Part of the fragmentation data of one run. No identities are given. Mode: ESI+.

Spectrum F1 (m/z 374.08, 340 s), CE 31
360.33 | 0.225,
357.14 | 1.000,
356.14 | 0.374,
355.26 | 0.737,
347.01 | 0.203,
345.18 | 0.433,
343.20 | 0.359,
342.22 | 0.238,
341.12 | 0.904,
333.15 | 0.225,
329.07 | 0.170,
326.91 | 0.187,
325.35 | 0.244,
315.16 | 0.159,
313.20 | 0.272,
310.88 | 0.178,
301.06 | 0.178,
230.94 | 0.193

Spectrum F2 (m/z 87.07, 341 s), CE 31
69.08 | 0.455,
57.15 | 0.095,
55.12 | 1.000

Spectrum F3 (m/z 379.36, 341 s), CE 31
370.57 | 0.040,
362.14 | 0.292,
360.95 | 1.000,
347.30 | 0.131,
346.33 | 0.185,
319.38 | 0.064,
303.44 | 0.034,
289.74 | 0.036,
288.90 | 0.262,
216.46 | 0.089,
144.96 | 0.097

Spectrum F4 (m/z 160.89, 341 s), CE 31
143.04 | 0.072,
129.02 | 1.000,
128.20 | 0.098,
117.06 | 0.060

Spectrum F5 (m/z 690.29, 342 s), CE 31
673.05 | 0.211,
672.38 | 0.475,
671.39 | 0.804,
659.45 | 0.416,
658.37 | 0.347,
657.40 | 1.000,
647.71 | 0.213,
643.53 | 0.343,
629.91 | 0.211,
621.41 | 0.202,
615.80 | 0.254,
602.66 | 0.253,
545.33 | 0.259,
409.36 | 0.488,
407.43 | 0.204,
321.44 | 0.556,
320.37 | 0.268,
319.27 | 0.603

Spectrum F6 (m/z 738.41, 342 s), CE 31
721.06 | 0.827,
720.41 | 0.136,
649.36 | 0.078,
648.60 | 0.133,
576.90 | 0.256,
575.61 | 0.034,
504.94 | 0.360,
503.92 | 0.056,
502.92 | 0.033,
432.98 | 0.363,
432.24 | 0.097,
430.98 | 0.032,
361.00 | 0.305,
360.24 | 0.076,
288.93 | 1.000,
216.49 | 0.031

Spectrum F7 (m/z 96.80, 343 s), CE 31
79.22 | 0.666,
69.12 | 0.107,
68.49 | 0.268,
67.45 | 0.076,
55.12 | 1.000

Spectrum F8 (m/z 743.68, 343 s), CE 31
743.95 | 0.292,
725.91 | 0.152,
725.10 | 1.000,
724.43 | 0.260,
716.75 | 0.151,
712.34 | 0.178,
711.52 | 0.168,
708.65 | 0.185,
707.09 | 0.179,
693.14 | 0.219,
675.78 | 0.167,
671.82 | 0.146,
619.36 | 0.137,
602.63 | 0.151,
557.01 | 0.149,
437.12 | 0.153,
434.49 | 0.349,
413.39 | 0.206

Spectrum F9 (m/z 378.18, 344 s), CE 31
360.86 | 1.000,
359.33 | 0.043,
347.30 | 0.062,
346.19 | 0.061,
345.20 | 0.034,
289.05 | 0.161,
288.35 | 0.048,
261.23 | 0.083,
260.40 | 0.052,
225.48 | 0.082,
224.87 | 0.089,
216.64 | 0.240,
189.33 | 0.088,
181.00 | 0.201,
144.98 | 0.129

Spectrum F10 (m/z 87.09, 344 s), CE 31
69.15 | 0.429,
57.09 | 0.075,
55.08 | 1.000

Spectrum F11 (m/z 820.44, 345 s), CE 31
803.51 | 0.187,
802.75 | 0.041,
801.62 | 0.033,
800.76 | 0.039,
758.63 | 0.037,
755.24 | 0.054,
718.57 | 0.056,
603.44 | 0.110,
577.65 | 0.139,
575.44 | 0.759,
549.57 | 0.380,
548.94 | 0.038,
547.42 | 1.000,
523.41 | 0.853,
521.43 | 0.566,
313.43 | 0.038

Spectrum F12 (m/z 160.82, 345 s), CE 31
143.06 | 0.094,
141.98 | 0.042,
129.03 | 1.000,
128.01 | 0.096,
117.06 | 0.079

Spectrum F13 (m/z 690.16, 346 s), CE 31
689.91 | 0.218,
672.71 | 0.260,
671.62 | 0.400,
670.27 | 0.453,
659.49 | 0.202,
658.49 | 0.226,
657.47 | 1.000,
656.57 | 0.188,
630.64 | 0.287,
629.86 | 0.248,
628.97 | 0.190,
613.40 | 0.173,
604.54 | 0.173,
602.73 | 0.237,
545.35 | 0.163,
321.21 | 0.181,
320.24 | 0.159,
319.16 | 0.312

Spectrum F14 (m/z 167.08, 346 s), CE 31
152.89 | 0.031,
134.94 | 1.000,
120.14 | 0.043

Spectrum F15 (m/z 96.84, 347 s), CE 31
79.26 | 0.392,
69.22 | 1.000

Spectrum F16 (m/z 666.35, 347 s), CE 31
649.84 | 0.354,
648.76 | 1.000,
647.67 | 0.671,
635.41 | 0.507,
634.44 | 0.292,
633.23 | 0.486,
615.58 | 0.213,
609.15 | 0.473,
606.16 | 0.244,
605.51 | 0.190,
604.80 | 0.512,
591.32 | 0.170,
519.28 | 0.147,
489.74 | 0.213,
485.26 | 0.159,
409.15 | 0.172,
360.84 | 0.150,
288.73 | 0.368

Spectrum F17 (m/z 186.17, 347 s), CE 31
169.07 | 0.755,
168.34 | 0.387,
167.16 | 0.618,
158.15 | 0.041,
157.12 | 0.088,
154.11 | 0.250,
153.11 | 0.419,
151.18 | 0.136,
149.17 | 0.047,
143.23 | 0.043,
141.99 | 0.039,
140.19 | 0.090,
139.21 | 0.156,
126.07 | 0.123,
125.17 | 0.051,
123.14 | 0.170,
111.18 | 0.097,
110.07 | 1.000

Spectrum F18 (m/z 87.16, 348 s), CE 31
69.15 | 0.499,
57.19 | 0.092,
55.17 | 1.000

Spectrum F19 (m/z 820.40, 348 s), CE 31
803.50 | 0.192,
603.53 | 0.076,
577.55 | 0.138,
575.44 | 0.714,
549.49 | 0.381,
547.44 | 1.000,
523.56 | 0.850,
521.46 | 0.404

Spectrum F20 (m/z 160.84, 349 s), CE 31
143.08 | 0.120,
142.09 | 0.047,
133.14 | 0.041,
129.07 | 1.000,
128.01 | 0.116,
116.98 | 0.094

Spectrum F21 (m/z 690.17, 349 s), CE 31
673.36 | 0.138,
672.49 | 0.258,
671.61 | 0.478,
670.63 | 0.270,
658.85 | 0.156,
657.43 | 1.000,
656.50 | 0.166,
643.15 | 0.190,
629.27 | 0.339,
627.73 | 0.162,
604.61 | 0.134,
602.57 | 0.242,
561.61 | 0.107,
548.48 | 0.109,
545.35 | 0.124,
321.18 | 0.283,
320.29 | 0.285,
319.34 | 0.492

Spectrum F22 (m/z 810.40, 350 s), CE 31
793.05 | 0.803,
791.40 | 0.076,
777.24 | 0.111,
774.90 | 0.038,
751.52 | 0.112,
721.18 | 0.063,
720.39 | 0.074,
649.21 | 0.117,
648.41 | 0.110,
576.75 | 0.365,
575.75 | 0.038,
504.98 | 0.411,
503.94 | 0.105,
432.97 | 0.489,
432.19 | 0.145,
431.35 | 0.055,
360.71 | 0.474,
288.90 | 1.000

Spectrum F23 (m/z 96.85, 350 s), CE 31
97.12 | 0.134,
79.15 | 0.707,
68.94 | 1.000,
67.02 | 0.496,
54.97 | 0.386

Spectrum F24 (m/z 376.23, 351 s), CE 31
359.04 | 1.000

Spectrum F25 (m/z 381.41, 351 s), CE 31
363.35 | 0.609,
362.58 | 0.306,
349.28 | 1.000,
348.33 | 0.684,
345.39 | 0.390,
340.14 | 0.467,
339.08 | 0.585,
336.31 | 0.270,
335.06 | 0.222,
321.14 | 0.334,
319.45 | 0.234,
308.39 | 0.194,
307.47 | 0.256,
306.17 | 0.378,
294.11 | 0.191,
267.29 | 0.402,
263.30 | 0.192,
231.69 | 0.228

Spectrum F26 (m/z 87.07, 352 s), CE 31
69.14 | 0.545,
57.13 | 0.085,
55.08 | 1.000

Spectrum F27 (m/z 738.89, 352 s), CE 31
721.60 | 0.344,
720.82 | 0.631,
719.75 | 0.839,
718.78 | 0.309,
707.42 | 0.479,
706.47 | 0.430,
705.69 | 0.676,
701.53 | 0.382,
695.50 | 0.281,
681.37 | 0.273,
679.04 | 0.515,
677.48 | 0.417,
675.45 | 0.309,
674.40 | 0.714,
597.47 | 1.000,
475.31 | 0.310,
432.87 | 0.331,
288.95 | 0.582

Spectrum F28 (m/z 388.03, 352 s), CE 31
376.89 | 0.230,
371.18 | 1.000,
370.49 | 0.430,
369.00 | 0.130,
360.05 | 0.208,
358.94 | 0.739,
357.18 | 0.146,
356.14 | 0.247,
355.15 | 0.256,
353.15 | 0.137,
345.09 | 0.200,
343.32 | 0.240,
341.35 | 0.201,
331.28 | 0.112,
326.95 | 0.414,
325.89 | 0.118,
296.33 | 0.381,
253.25 | 0.105

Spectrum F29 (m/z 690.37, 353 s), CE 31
690.65 | 0.331,
672.92 | 0.173,
672.23 | 0.316,
671.45 | 0.495,
670.54 | 0.174,
659.80 | 0.174,
658.64 | 0.305,
657.50 | 1.000,
646.93 | 0.153,
645.63 | 0.246,
640.72 | 0.155,
630.65 | 0.272,
614.04 | 0.215,
604.75 | 0.243,
602.63 | 0.224,
545.26 | 0.400,
383.25 | 0.188,
321.37 | 0.308

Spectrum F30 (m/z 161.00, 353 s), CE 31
129.08 | 1.000,
128.17 | 0.036,
117.13 | 0.037

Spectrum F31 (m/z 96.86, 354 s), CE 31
69.12 | 0.151,
55.29 | 1.000

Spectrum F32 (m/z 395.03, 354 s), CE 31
264.76 | 0.320,
263.98 | 0.060,
153.06 | 1.000,
152.21 | 0.059

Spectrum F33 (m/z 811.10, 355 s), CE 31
417.33 | 1.000,
416.65 | 0.072

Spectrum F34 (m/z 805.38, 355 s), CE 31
792.74 | 0.227,
787.82 | 0.683,
786.58 | 0.393,
785.73 | 0.381,
783.37 | 0.417,
773.51 | 1.000,
772.61 | 0.373,
771.52 | 0.360,
761.45 | 0.411,
759.60 | 0.232,
757.86 | 0.361,
748.13 | 0.256,
745.04 | 0.485,
743.07 | 0.839,
739.84 | 0.337,
661.74 | 0.227,
308.40 | 0.235,
287.08 | 0.268

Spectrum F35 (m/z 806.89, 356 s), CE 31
796.70 | 0.287,
795.55 | 0.591,
790.72 | 0.480,
789.54 | 0.836,
787.59 | 1.000,
786.44 | 0.325,
779.65 | 0.716,
775.03 | 0.304,
773.84 | 0.486,
747.55 | 0.772,
745.61 | 0.970,
742.16 | 0.462,
734.59 | 0.472,
733.53 | 0.484,
731.50 | 0.387,
725.48 | 0.296,
677.18 | 0.285,
468.65 | 0.544

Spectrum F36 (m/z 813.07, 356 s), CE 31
418.30 | 0.128,
417.35 | 1.000

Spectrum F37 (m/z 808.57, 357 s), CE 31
791.68 | 0.823,
789.07 | 0.690,
786.22 | 0.587,
781.25 | 0.623,
775.61 | 0.487,
747.51 | 0.618,
734.38 | 0.456,
727.38 | 0.485,
697.42 | 0.469,
673.14 | 0.470,
668.86 | 1.000,
657.56 | 0.624,
646.37 | 0.542,
611.54 | 0.532,
609.82 | 0.625,
541.15 | 0.914,
538.38 | 0.485,
463.47 | 0.512

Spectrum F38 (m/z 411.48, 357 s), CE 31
411.31 | 0.356,
408.75 | 0.314,
384.69 | 0.297,
382.74 | 0.725,
381.08 | 0.338,
369.12 | 0.333,
367.82 | 0.367,
366.92 | 1.000,
326.60 | 0.355,
322.39 | 0.307,
315.00 | 0.518,
301.72 | 0.547,
298.86 | 0.381,
296.32 | 0.346,
266.25 | 0.417,
253.25 | 0.442,
200.28 | 0.297,
193.36 | 0.724

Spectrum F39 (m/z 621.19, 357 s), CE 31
580.32 | 0.036,
579.27 | 0.149,
578.32 | 0.128,
577.19 | 0.402,
508.92 | 0.042,
467.24 | 0.056,
465.16 | 0.148,
424.31 | 0.337,
423.38 | 1.000,
422.45 | 0.490,
375.68 | 0.044,
368.20 | 0.151,
367.31 | 0.375,
366.42 | 0.113,
319.55 | 0.038,
312.25 | 0.046,
311.26 | 0.160,
310.16 | 0.043

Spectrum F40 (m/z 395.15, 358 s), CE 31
264.78 | 0.311,
263.85 | 0.034,
153.04 | 1.000

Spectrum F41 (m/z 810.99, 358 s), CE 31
417.32 | 1.000,
416.43 | 0.095

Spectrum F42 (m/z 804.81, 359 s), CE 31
786.45 | 0.761,
785.41 | 1.000,
780.61 | 0.399,
772.45 | 0.459,
771.18 | 0.392,
760.42 | 0.351,
758.08 | 0.391,
753.90 | 0.380,
745.92 | 0.294,
744.76 | 0.540,
744.14 | 0.312,
739.74 | 0.333,
734.09 | 0.371,
723.32 | 0.312,
647.34 | 0.604,
645.30 | 0.487,
475.85 | 0.341,
409.35 | 0.320

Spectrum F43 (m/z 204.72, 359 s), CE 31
187.07 | 0.188,
186.03 | 0.272,
179.03 | 0.157,
177.04 | 0.083,
175.96 | 0.059,
172.98 | 0.061,
171.94 | 0.133,
170.02 | 0.049,
168.92 | 0.044,
163.17 | 0.062,
161.99 | 0.049,
161.05 | 1.000,
159.96 | 0.226,
159.01 | 0.072,
158.15 | 0.109,
154.24 | 0.047,
149.00 | 0.033,
126.19 | 0.047

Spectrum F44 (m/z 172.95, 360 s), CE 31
140.94 | 1.000

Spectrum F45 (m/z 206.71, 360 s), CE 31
192.18 | 0.092,
191.14 | 0.230,
189.08 | 0.493,
188.20 | 0.251,
179.11 | 0.400,
178.10 | 0.095,
177.08 | 0.281,
176.42 | 0.091,
175.01 | 0.748,
173.99 | 1.000,
165.16 | 0.093,
163.08 | 0.693,
162.02 | 0.233,
161.10 | 0.285,
160.14 | 0.114,
151.11 | 0.116,
149.06 | 0.108,
145.17 | 0.089

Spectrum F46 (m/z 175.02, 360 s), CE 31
142.92 | 1.000

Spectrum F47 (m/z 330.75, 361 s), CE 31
316.58 | 0.081,
315.72 | 0.033,
298.79 | 1.000,
297.78 | 0.276

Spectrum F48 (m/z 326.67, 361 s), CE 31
312.67 | 0.085,
294.76 | 1.000

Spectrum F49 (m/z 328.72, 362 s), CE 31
314.51 | 0.085,
296.69 | 1.000

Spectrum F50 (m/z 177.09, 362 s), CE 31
144.99 | 1.000,
144.14 | 0.070

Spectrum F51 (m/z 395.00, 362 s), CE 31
364.80 | 0.116,
363.02 | 0.052,
348.93 | 0.032,
265.02 | 0.276,
264.24 | 0.135,
153.08 | 1.000,
152.09 | 0.054

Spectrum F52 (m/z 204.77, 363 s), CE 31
187.06 | 0.252,
186.13 | 0.097,
178.98 | 0.237,
177.08 | 0.041,
173.09 | 0.059,
172.08 | 0.064,
170.16 | 0.076,
169.36 | 0.039,
162.09 | 0.032,
161.04 | 1.000,
160.05 | 0.065,
159.17 | 0.031,
158.14 | 0.030

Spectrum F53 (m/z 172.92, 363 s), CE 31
141.07 | 1.000

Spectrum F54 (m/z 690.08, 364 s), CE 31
673.56 | 0.310,
672.56 | 0.210,
671.85 | 0.284,
671.14 | 1.000,
658.59 | 0.359,
657.65 | 0.594,
656.62 | 0.562,
646.67 | 0.263,
644.86 | 0.609,
644.01 | 0.479,
643.20 | 0.281,
618.68 | 0.207,
614.52 | 0.228,
604.57 | 0.223,
534.77 | 0.229,
533.43 | 0.265,
520.92 | 0.201,
381.32 | 0.203

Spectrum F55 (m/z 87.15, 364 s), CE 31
69.13 | 0.511,
57.18 | 0.085,
55.16 | 1.000

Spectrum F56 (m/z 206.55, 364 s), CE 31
191.89 | 0.088,
191.11 | 0.100,
189.10 | 0.082,
188.17 | 0.078,
179.05 | 0.070,
177.08 | 0.062,
175.06 | 0.108,
173.94 | 1.000,
163.03 | 0.101,
161.97 | 0.048,
160.98 | 0.056,
151.20 | 0.046

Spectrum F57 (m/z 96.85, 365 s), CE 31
97.17 | 0.915,
79.13 | 0.593,
69.07 | 1.000,
55.16 | 0.908

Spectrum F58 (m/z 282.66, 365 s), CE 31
268.75 | 0.154,
267.06 | 0.199,
266.00 | 0.167,
265.08 | 1.000,
264.30 | 0.224,
255.00 | 0.102,
252.97 | 0.120,
251.03 | 0.868,
250.07 | 0.598,
247.24 | 0.147,
239.06 | 0.269,
237.08 | 0.385,
236.10 | 0.182,
224.94 | 0.168,
223.13 | 0.194,
209.88 | 0.130,
177.01 | 0.119,
152.97 | 0.290

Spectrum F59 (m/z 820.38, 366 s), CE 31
803.52 | 0.124,
785.63 | 0.041,
603.48 | 0.042,
577.52 | 0.065,
575.43 | 0.661,
549.51 | 0.227,
547.54 | 0.938,
523.47 | 1.000,
521.51 | 0.215

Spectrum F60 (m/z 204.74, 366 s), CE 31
188.02 | 0.034,
187.08 | 0.450,
186.08 | 0.311,
179.04 | 0.241,
177.01 | 0.040,
173.05 | 0.061,
171.95 | 0.144,
169.99 | 0.120,
168.95 | 0.037,
161.01 | 1.000,
160.01 | 0.080,
159.00 | 0.047,
158.10 | 0.077,
149.16 | 0.041

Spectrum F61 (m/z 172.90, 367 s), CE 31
141.03 | 1.000

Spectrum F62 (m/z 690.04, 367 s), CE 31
689.82 | 0.251,
681.11 | 0.164,
672.63 | 0.253,
671.69 | 0.971,
670.80 | 0.743,
660.67 | 0.212,
658.35 | 0.473,
657.49 | 1.000,
656.66 | 0.450,
652.96 | 0.181,
642.96 | 0.450,
617.73 | 0.157,
614.50 | 0.173,
589.46 | 0.153,
547.65 | 0.150,
511.48 | 0.149,
404.25 | 0.180,
303.21 | 0.164

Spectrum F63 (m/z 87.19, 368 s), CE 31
69.15 | 0.647,
57.14 | 0.094,
55.14 | 1.000

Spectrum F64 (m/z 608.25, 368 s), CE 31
591.24 | 0.091,
590.19 | 1.000,
589.08 | 0.332,
575.39 | 0.140,
574.60 | 0.054,
561.06 | 0.037,
558.35 | 0.092,
557.47 | 0.041,
551.44 | 0.031

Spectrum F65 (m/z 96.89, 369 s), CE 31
81.10 | 0.386,
79.30 | 0.764,
69.11 | 1.000,
55.13 | 0.944

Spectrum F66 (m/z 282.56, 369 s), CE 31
266.02 | 0.117,
265.08 | 0.713,
264.36 | 0.338,
263.60 | 0.108,
255.11 | 0.137,
253.02 | 0.143,
251.77 | 0.088,
251.01 | 0.778,
250.00 | 0.423,
239.08 | 0.231,
237.89 | 0.111,
237.11 | 0.244,
236.11 | 0.273,
225.03 | 0.087,
222.92 | 0.219,
219.02 | 0.092,
177.05 | 0.196,
153.03 | 1.000

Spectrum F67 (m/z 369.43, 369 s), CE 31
287.27 | 0.576,
273.19 | 0.371,
259.26 | 0.517,
257.22 | 0.509,
247.26 | 0.231,
243.21 | 1.000,
233.29 | 0.684,
229.20 | 0.346,
219.20 | 0.202,
217.22 | 0.239,
215.16 | 0.586,
203.33 | 0.553,
189.25 | 0.574,
175.22 | 0.482,
161.20 | 0.772,
149.17 | 0.380,
147.13 | 0.519,
135.18 | 0.653

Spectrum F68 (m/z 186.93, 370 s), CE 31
169.99 | 0.136,
169.07 | 1.000,
168.15 | 0.393,
159.14 | 0.139,
155.10 | 0.833,
154.24 | 0.203,
151.19 | 0.094,
142.99 | 0.172,
141.99 | 0.078,
141.10 | 0.136,
140.17 | 0.092,
129.09 | 0.110,
127.18 | 0.088,
126.11 | 0.060,
123.06 | 0.190,
116.15 | 0.050,
111.32 | 0.090,
110.63 | 0.073

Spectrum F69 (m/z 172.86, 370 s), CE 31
141.05 | 1.000

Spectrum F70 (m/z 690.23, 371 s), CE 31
680.36 | 0.227,
673.18 | 0.317,
671.99 | 0.396,
671.12 | 0.258,
670.06 | 0.219,
660.19 | 0.311,
658.52 | 0.302,
657.56 | 1.000,
644.61 | 0.328,
639.64 | 0.207,
634.78 | 0.207,
631.25 | 0.392,
628.69 | 0.258,
625.26 | 0.210,
603.58 | 0.216,
548.81 | 0.247,
545.40 | 0.502,
534.75 | 0.234

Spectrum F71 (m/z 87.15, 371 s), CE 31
69.15 | 0.541,
57.14 | 0.060,
55.08 | 1.000

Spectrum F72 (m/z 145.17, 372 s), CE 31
127.06 | 0.416,
103.18 | 0.053,
101.06 | 0.070,
86.16 | 0.059,
85.11 | 1.000

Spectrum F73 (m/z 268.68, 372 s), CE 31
254.99 | 0.146,
254.17 | 0.150,
252.98 | 0.156,
251.14 | 0.740,
250.09 | 0.326,
240.99 | 0.151,
240.03 | 0.196,
239.01 | 0.163,
237.09 | 0.914,
235.99 | 0.621,
233.20 | 0.122,
226.06 | 0.164,
224.94 | 0.545,
224.00 | 0.243,
223.03 | 1.000,
222.07 | 0.360,
209.30 | 0.124,
197.01 | 0.133

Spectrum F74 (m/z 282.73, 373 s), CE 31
267.88 | 0.086,
266.98 | 0.122,
265.99 | 0.128,
265.13 | 0.965,
264.25 | 0.513,
255.05 | 0.206,
252.97 | 0.131,
251.02 | 1.000,
250.00 | 0.645,
247.23 | 0.115,
239.09 | 0.239,
238.12 | 0.137,
237.00 | 0.509,
236.00 | 0.157,
223.03 | 0.259,
219.13 | 0.097,
177.03 | 0.168,
153.12 | 0.143

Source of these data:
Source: Rattus norvegicus
Instrument: Thermo Q Exactive Orbitrap
Method: positive mode, reversed phase C18-PFP
Material: brain tissue
This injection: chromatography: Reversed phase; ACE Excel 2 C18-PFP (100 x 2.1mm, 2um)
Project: Cocaine administration and withdrawal
